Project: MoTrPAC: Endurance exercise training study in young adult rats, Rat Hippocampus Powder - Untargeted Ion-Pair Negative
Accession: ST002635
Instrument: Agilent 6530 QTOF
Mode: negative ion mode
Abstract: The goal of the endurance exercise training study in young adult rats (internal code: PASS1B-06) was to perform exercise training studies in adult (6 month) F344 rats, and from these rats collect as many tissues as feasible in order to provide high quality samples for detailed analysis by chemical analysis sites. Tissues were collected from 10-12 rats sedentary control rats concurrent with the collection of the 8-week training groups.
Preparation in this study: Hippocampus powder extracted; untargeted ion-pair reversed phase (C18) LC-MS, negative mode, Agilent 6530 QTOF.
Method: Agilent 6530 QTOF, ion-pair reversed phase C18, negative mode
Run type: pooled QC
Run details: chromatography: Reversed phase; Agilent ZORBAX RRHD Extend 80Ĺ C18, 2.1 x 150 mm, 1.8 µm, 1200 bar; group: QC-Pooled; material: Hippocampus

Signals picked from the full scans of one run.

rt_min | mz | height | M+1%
15.70 | 506.222 | 2.0e3 | -
15.70 | 461.145 | 1.9e3 | -
15.70 | 645.441 | 1.8e3 | 42
15.70 | 695.238 | 1.7e3 | -
15.70 | 494.331 | 1.4e3 | -
15.70 | 656.316 | 1.4e3 | -
15.70 | 924.526 | 1.2e3 | -
15.72 | 998.166 | 3.5e3 | 41
15.72 | 327.196 | 3.3e3 | -
15.72 | 564.365 | 1.9e3 | -
15.72 | 739.416 | 1.2e3 | -
15.73 | 631.470 | 1.6e3 | -
15.73 | 438.299 | 1.5e3 | -
15.73 | 433.282 | 1.3e3 | -
15.75 | 480.310 | 3.4e3 | -
15.75 | 414.226 | 1.9e3 | -
15.75 | 568.351 | 1.9e3 | -
15.75 | 798.276 | 1.8e3 | -
15.75 | 621.336 | 1.8e3 | -
15.75 | 713.297 | 1.2e3 | -
15.77 | 540.366 | 2.8e3 | 43
15.77 | 494.299 | 2.6e3 | -
15.77 | 627.433 | 1.8e3 | 37
15.77 | 411.252 | 1.8e3 | -
15.77 | 868.064 | 1.4e3 | -
15.77 | 312.172 | 1.3e3 | -
15.78 | 805.442 | 3.4e3 | 60
15.78 | 952.404 | 2.4e3 | 49
15.78 | 267.233 | 1.8e3 | -
15.78 | 316.921 | 1.6e3 | -
15.78 | 926.263 | 1.2e3 | -
15.78 | 664.385 | 1.2e3 | -
15.80 | 755.307 | 4.9e3 | -
15.80 | 415.308 | 3.2e3 | 32
15.80 | 486.876 | 2.8e3 | -
15.80 | 671.333 | 1.8e3 | 43
15.80 | 905.517 | 1.3e3 | 69
15.80 | 896.494 | 1.2e3 | -
15.82 | 840.285 | 4.4e3 | 34
15.82 | 923.524 | 1.6e3 | -
15.83 | 571.854 | 4.7e3 | -
15.83 | 389.306 | 3.8e3 | -
15.83 | 506.325 | 1.6e3 | -
15.83 | 823.612 | 1.5e3 | -
15.83 | 628.319 | 1.2e3 | -
15.85 | 59.015 | 5.4e3 | -
15.85 | 1166.697 | 5.2e3 | -
15.85 | 953.042 | 1.9e3 | -
15.85 | 771.442 | 1.4e3 | -
15.85 | 1122.995 | 1.3e3 | -
15.87 | 566.383 | 1.9e3 | -
15.87 | 1038.018 | 1.8e3 | -
15.87 | 824.292 | 1.3e3 | -
15.88 | 401.899 | 3.0e3 | -
15.88 | 596.356 | 2.9e3 | 46
15.88 | 611.370 | 2.7e3 | 38
15.88 | 610.373 | 2.2e3 | -
15.88 | 898.508 | 1.2e3 | -
15.88 | 906.012 | 1.2e3 | -
15.90 | 569.358 | 4.5e3 | 44
15.90 | 701.400 | 2.6e3 | 46
15.90 | 877.498 | 1.4e3 | 89
15.90 | 698.423 | 1.3e3 | -
15.92 | 715.416 | 4.9e3 | 51
15.93 | 305.248 | 4.2e3 | 31
15.93 | 680.413 | 1.4e3 | -
15.93 | 712.438 | 1.4e3 | -
15.93 | 800.396 | 1.4e3 | 56
15.95 | 990.175 | 4.1e3 | 27
15.95 | 905.197 | 4.1e3 | 29
15.95 | 1075.152 | 3.6e3 | 30
15.95 | 552.350 | 3.5e3 | 37
15.95 | 1160.129 | 3.0e3 | 32
15.95 | 1012.181 | 2.3e3 | 44
15.95 | 574.333 | 1.7e3 | -
15.95 | 949.162 | 1.2e3 | -
15.97 | 820.219 | 5.1e3 | 26
15.97 | 562.313 | 2.7e3 | -
15.97 | 933.543 | 1.2e3 | -
15.98 | 562.357 | 2.1e3 | -
15.98 | 1182.194 | 1.5e3 | -
15.98 | 932.519 | 1.1e3 | -
16.00 | 1003.672 | 4.2e3 | 66
16.00 | 1088.651 | 2.7e3 | 46
16.00 | 1173.626 | 2.0e3 | 49
16.00 | 752.329 | 1.9e3 | -
16.00 | 283.264 | 1.5e3 | -
16.00 | 727.364 | 1.4e3 | -
16.00 | 749.356 | 1.4e3 | -
16.00 | 789.443 | 1.3e3 | 43
16.02 | 508.340 | 2.3e3 | -
16.02 | 1074.221 | 1.5e3 | 73
16.02 | 1105.739 | 1.4e3 | 60
16.02 | 837.308 | 1.3e3 | -
16.03 | 903.267 | 3.4e3 | 51
16.03 | 401.222 | 3.0e3 | -
16.03 | 568.361 | 1.3e3 | -
16.03 | 1089.196 | 1.3e3 | -
16.03 | 143.991 | 1.3e3 | -
16.05 | 860.599 | 3.5e3 | 53
16.05 | 863.574 | 3.4e3 | 46
16.05 | 988.245 | 3.3e3 | 56
16.05 | 789.683 | 3.1e3 | 71
16.05 | 1158.200 | 2.7e3 | 55
16.05 | 437.143 | 2.0e3 | -
16.05 | 506.326 | 1.6e3 | -
16.05 | 834.527 | 1.2e3 | -
16.05 | 733.314 | 1.2e3 | -
16.07 | 209.949 | 4.7e3 | -
16.07 | 615.459 | 3.9e3 | 38
16.07 | 594.467 | 3.7e3 | 54
16.07 | 1181.196 | 3.2e3 | -
16.07 | 1073.223 | 3.1e3 | -
16.07 | 425.188 | 2.6e3 | -
16.07 | 618.434 | 2.6e3 | 43
16.07 | 678.442 | 2.3e3 | 50
16.07 | 398.247 | 2.2e3 | -
16.07 | 485.198 | 2.1e3 | -
16.07 | 811.676 | 1.8e3 | 60
16.07 | 504.217 | 1.8e3 | -
16.07 | 479.248 | 1.8e3 | -
16.07 | 402.220 | 1.7e3 | -
16.07 | 948.544 | 1.4e3 | 93
16.07 | 507.190 | 1.2e3 | -
16.07 | 586.530 | 1.2e3 | -
16.07 | 501.242 | 1.2e3 | -
16.07 | 703.408 | 1.2e3 | 54
16.07 | 945.572 | 1.1e3 | -
16.08 | 419.240 | 4.0e3 | 29
16.08 | 937.642 | 2.5e3 | 80
16.08 | 681.418 | 1.6e3 | -
16.10 | 422.213 | 5.0e3 | -
16.10 | 397.245 | 4.9e3 | -
16.10 | 482.222 | 3.5e3 | 32
16.10 | 608.393 | 3.0e3 | 42
16.10 | 923.866 | 1.7e3 | 51
16.12 | 741.425 | 1.6e3 | 63
16.12 | 931.529 | 1.6e3 | -
16.12 | 866.300 | 1.3e3 | 68
16.15 | 623.455 | 2.0e3 | -
16.15 | 619.478 | 1.9e3 | -
16.15 | 951.277 | 1.8e3 | 28
16.15 | 545.205 | 1.5e3 | -
16.15 | 1036.254 | 1.2e3 | -
16.17 | 622.454 | 2.6e3 | -
16.17 | 696.347 | 1.8e3 | -
16.17 | 1192.132 | 1.3e3 | -
16.18 | 635.502 | 4.6e3 | 53
16.18 | 733.450 | 2.4e3 | 39
16.18 | 907.529 | 2.3e3 | -
16.18 | 413.267 | 1.9e3 | -
16.18 | 416.241 | 1.8e3 | 35
16.18 | 752.465 | 1.3e3 | -
16.18 | 728.499 | 1.2e3 | -
16.20 | 445.254 | 4.4e3 | 27
16.20 | 667.488 | 4.1e3 | 47
16.20 | 451.204 | 3.8e3 | 26
16.20 | 867.730 | 3.7e3 | -
16.20 | 670.463 | 3.4e3 | 44
16.20 | 868.733 | 3.2e3 | 43
16.20 | 463.160 | 2.4e3 | -
16.20 | 753.443 | 2.4e3 | 68
16.20 | 1015.692 | 2.1e3 | 79
16.20 | 889.727 | 2.0e3 | 70
16.20 | 530.232 | 1.6e3 | 51
16.20 | 533.207 | 1.6e3 | -
16.20 | 514.187 | 1.2e3 | -
16.20 | 698.483 | 1.2e3 | 58
16.22 | 508.238 | 5.3e3 | -
16.22 | 730.471 | 3.1e3 | 60
16.22 | 590.241 | 1.6e3 | -
16.22 | 661.470 | 1.5e3 | -
16.22 | 727.498 | 1.4e3 | -
16.23 | 505.263 | 2.8e3 | 47
16.23 | 611.545 | 2.1e3 | 50
16.23 | 1026.198 | 1.2e3 | 68
16.25 | 511.213 | 3.7e3 | 34
16.25 | 793.456 | 2.0e3 | 63
16.25 | 761.413 | 1.3e3 | 70
16.27 | 572.224 | 1.6e3 | -
16.27 | 1144.136 | 1.5e3 | -
16.28 | 549.292 | 5.4e3 | 27
16.28 | 1166.696 | 4.5e3 | -
16.28 | 634.270 | 4.2e3 | 26
16.28 | 719.247 | 3.0e3 | 30
16.28 | 571.221 | 2.5e3 | -
16.28 | 889.202 | 2.0e3 | -
16.28 | 509.241 | 1.7e3 | -
16.28 | 573.222 | 1.4e3 | -
16.28 | 568.246 | 1.3e3 | 51
16.30 | 974.179 | 2.2e3 | 47
16.30 | 1059.158 | 1.6e3 | -
16.30 | 531.206 | 1.2e3 | -
16.32 | 804.226 | 2.9e3 | 21
16.32 | 805.984 | 1.9e3 | -
16.32 | 1037.163 | 1.4e3 | -
16.32 | 390.311 | 1.3e3 | -
16.35 | 898.512 | 1.2e3 | 60
16.37 | 569.359 | 1.5e3 | -
16.38 | 444.317 | 2.4e3 | 43
16.38 | 781.081 | 2.2e3 | -
16.38 | 492.321 | 1.5e3 | -
16.38 | 972.101 | 1.5e3 | -
16.40 | 1049.014 | 1.4e3 | -
16.40 | 676.825 | 1.2e3 | -
16.40 | 634.835 | 1.2e3 | -
16.42 | 490.334 | 1.2e3 | -
16.43 | 307.265 | 5.3e3 | 29
16.43 | 846.780 | 1.5e3 | -
16.45 | 889.524 | 2.0e3 | 57
16.45 | 599.368 | 1.5e3 | -
16.45 | 467.288 | 1.3e3 | -
16.45 | 443.248 | 1.3e3 | -
16.45 | 804.792 | 1.3e3 | -
16.47 | 931.757 | 1.6e3 | -
16.47 | 1049.512 | 1.5e3 | -
16.47 | 913.582 | 1.2e3 | -
16.48 | 790.587 | 1.6e3 | -
16.48 | 886.561 | 1.4e3 | -
16.48 | 812.506 | 1.3e3 | -
16.48 | 1111.208 | 1.3e3 | -
16.48 | 389.267 | 1.3e3 | -
16.48 | 935.535 | 1.2e3 | -
16.50 | 389.309 | 2.9e3 | -
16.50 | 417.210 | 1.5e3 | -
16.50 | 974.745 | 1.4e3 | -
16.52 | 269.248 | 3.2e3 | -
16.52 | 861.507 | 1.7e3 | 62
16.52 | 963.177 | 1.5e3 | -
16.52 | 351.250 | 1.2e3 | -
16.53 | 824.069 | 1.5e3 | -
16.53 | 414.234 | 1.4e3 | -
16.53 | 354.226 | 1.2e3 | -
16.55 | 929.113 | 2.6e3 | 38
16.55 | 1084.028 | 2.1e3 | -
16.55 | 761.803 | 1.8e3 | -
16.55 | 1094.016 | 1.6e3 | 113
16.55 | 1105.472 | 1.4e3 | -
16.55 | 932.515 | 1.4e3 | -
16.55 | 923.162 | 1.3e3 | -
16.57 | 1073.010 | 4.9e3 | 100
16.57 | 1074.012 | 2.9e3 | -
16.57 | 1104.525 | 1.4e3 | -
16.57 | 1136.502 | 1.3e3 | 79
16.57 | 830.519 | 1.2e3 | 48
16.57 | 1040.213 | 1.2e3 | -
16.58 | 1083.023 | 3.5e3 | 121
16.58 | 1115.500 | 1.9e3 | 124
16.58 | 836.515 | 1.3e3 | -
16.58 | 633.049 | 1.3e3 | -
16.58 | 527.310 | 1.2e3 | -
16.60 | 1157.990 | 1.3e3 | 89
16.62 | 826.491 | 1.6e3 | -
16.62 | 1063.125 | 1.5e3 | -
16.62 | 815.147 | 1.4e3 | -
16.63 | 913.519 | 1.3e3 | -
16.67 | 295.264 | 1.2e3 | -
16.68 | 915.098 | 1.5e3 | -
16.68 | 846.556 | 1.5e3 | -
16.70 | 210.950 | 1.3e3 | -
16.70 | 733.611 | 1.2e3 | -
16.72 | 835.517 | 1.7e3 | -
16.72 | 1189.443 | 1.6e3 | -
16.72 | 904.555 | 1.5e3 | 63
16.73 | 851.540 | 1.9e3 | -
16.73 | 908.534 | 1.6e3 | 54
16.73 | 933.131 | 1.4e3 | -
16.73 | 1102.453 | 1.2e3 | -
16.75 | 544.281 | 2.3e3 | -
16.75 | 231.943 | 1.8e3 | -
16.75 | 891.535 | 1.6e3 | 62
16.77 | 934.513 | 5.3e3 | -
16.77 | 417.322 | 1.9e3 | -
16.78 | 614.355 | 4.7e3 | 34
16.78 | 880.509 | 1.3e3 | -
16.80 | 551.360 | 3.1e3 | 37
16.80 | 458.332 | 1.9e3 | -
16.80 | 552.362 | 1.5e3 | -
16.80 | 575.373 | 1.3e3 | -
16.82 | 843.576 | 1.8e3 | -
16.82 | 1071.193 | 1.6e3 | -
16.83 | 933.532 | 1.7e3 | -
16.83 | 932.579 | 1.3e3 | -
16.83 | 896.553 | 1.3e3 | -
16.85 | 1104.467 | 2.6e3 | -
16.85 | 821.566 | 2.5e3 | -
16.85 | 1082.472 | 1.5e3 | -
16.85 | 450.009 | 1.5e3 | -
16.85 | 845.548 | 1.4e3 | -
16.85 | 529.040 | 1.4e3 | -
16.85 | 789.553 | 1.2e3 | -
16.87 | 1017.475 | 2.0e3 | -
16.87 | 875.541 | 1.5e3 | 60
16.87 | 719.815 | 1.2e3 | -
16.88 | 1019.491 | 3.6e3 | -
16.88 | 811.599 | 3.3e3 | -
16.88 | 59.014 | 3.2e3 | -
16.88 | 751.544 | 1.6e3 | -
16.88 | 915.532 | 1.4e3 | -
16.88 | 852.560 | 1.4e3 | 67
16.88 | 906.558 | 1.4e3 | -
16.88 | 407.020 | 1.2e3 | -
16.88 | 871.567 | 1.2e3 | -
16.90 | 868.566 | 3.6e3 | -
16.90 | 819.560 | 3.0e3 | -
16.90 | 297.153 | 1.8e3 | -
16.90 | 613.383 | 1.6e3 | -
16.90 | 706.548 | 1.3e3 | 62
16.90 | 928.543 | 1.2e3 | -
16.92 | 787.612 | 4.5e3 | 75
16.92 | 846.544 | 4.0e3 | -
16.92 | 807.620 | 4.0e3 | -
16.92 | 932.501 | 3.1e3 | -
16.92 | 788.550 | 2.1e3 | -
16.92 | 866.590 | 1.8e3 | -
16.92 | 878.513 | 1.5e3 | -
16.92 | 741.651 | 1.5e3 | 62
16.92 | 1061.502 | 1.4e3 | -
16.92 | 795.550 | 1.3e3 | -
16.92 | 942.585 | 1.3e3 | -
16.92 | 1084.022 | 1.2e3 | -
16.92 | 841.572 | 1.2e3 | -
16.93 | 805.635 | 3.4e3 | -
16.93 | 793.539 | 3.0e3 | 61
16.93 | 1054.229 | 2.5e3 | -
16.93 | 750.541 | 2.5e3 | -
16.93 | 843.566 | 2.3e3 | -
16.93 | 1020.496 | 2.1e3 | 36
16.93 | 880.636 | 2.0e3 | 70
16.93 | 931.537 | 1.7e3 | -
16.93 | 870.564 | 1.6e3 | -
16.93 | 747.567 | 1.4e3 | -
16.93 | 840.572 | 1.3e3 | -
16.93 | 852.551 | 1.2e3 | 78
16.93 | 997.494 | 1.2e3 | 71
16.93 | 780.559 | 1.2e3 | -
16.93 | 814.595 | 1.2e3 | -
16.93 | 877.553 | 1.1e3 | 61
16.95 | 817.575 | 5.1e3 | 68
16.95 | 822.609 | 3.8e3 | 80
16.95 | 1018.511 | 3.8e3 | -
16.95 | 775.587 | 3.6e3 | -
16.95 | 1077.144 | 2.6e3 | -
16.95 | 791.519 | 2.5e3 | 79
16.95 | 547.396 | 1.9e3 | -
16.95 | 816.576 | 1.9e3 | -
16.95 | 888.576 | 1.5e3 | -
16.95 | 574.002 | 1.4e3 | -
16.95 | 845.560 | 1.4e3 | -
16.95 | 886.574 | 1.2e3 | -
16.95 | 413.327 | 1.2e3 | -
16.96 | 790.583 | 4.8e3 | 63
16.96 | 806.623 | 4.7e3 | -
16.96 | 804.639 | 3.4e3 | -
16.96 | 884.609 | 2.7e3 | -
16.96 | 1019.013 | 2.1e3 | -
16.96 | 812.593 | 2.0e3 | -
16.96 | 704.571 | 1.4e3 | -
16.96 | 825.607 | 1.2e3 | -
17.01 | 850.624 | 3.7e3 | -
17.01 | 453.265 | 3.6e3 | -
17.01 | 868.656 | 3.6e3 | -
17.01 | 613.622 | 2.9e3 | 56
17.01 | 651.657 | 2.5e3 | -
17.01 | 59.021 | 2.3e3 | -
17.01 | 1018.114 | 2.2e3 | 88
17.01 | 750.619 | 2.2e3 | 56
17.01 | 885.699 | 2.0e3 | -
17.01 | 844.643 | 2.0e3 | -
17.01 | 486.924 | 1.6e3 | -
17.01 | 639.463 | 1.5e3 | -
17.01 | 614.313 | 1.4e3 | -
17.01 | 985.093 | 1.4e3 | -
17.01 | 836.606 | 1.3e3 | -
17.03 | 817.656 | 5.3e3 | -
17.03 | 846.623 | 4.1e3 | -
17.03 | 674.564 | 4.0e3 | 53
17.03 | 757.552 | 3.3e3 | 72
17.03 | 731.604 | 3.1e3 | 71
17.03 | 1021.841 | 3.0e3 | 85
17.03 | 465.222 | 2.8e3 | -
17.03 | 665.571 | 2.3e3 | 51
17.03 | 955.876 | 2.3e3 | 55
17.03 | 826.869 | 2.2e3 | -
17.03 | 895.862 | 2.1e3 | 81
17.03 | 958.856 | 1.9e3 | -
17.03 | 575.296 | 1.8e3 | -
17.03 | 756.574 | 1.7e3 | -
17.03 | 886.665 | 1.7e3 | -
17.03 | 881.730 | 1.7e3 | -
17.03 | 255.259 | 1.6e3 | -
17.03 | 929.207 | 1.6e3 | -
17.03 | 747.641 | 1.5e3 | -
17.03 | 636.487 | 1.4e3 | -
17.03 | 515.281 | 1.4e3 | -
17.03 | 820.585 | 1.1e3 | 69
17.05 | 985.931 | 4.3e3 | 68
17.05 | 532.302 | 3.2e3 | -
17.05 | 932.600 | 2.7e3 | -
17.05 | 529.326 | 2.6e3 | -
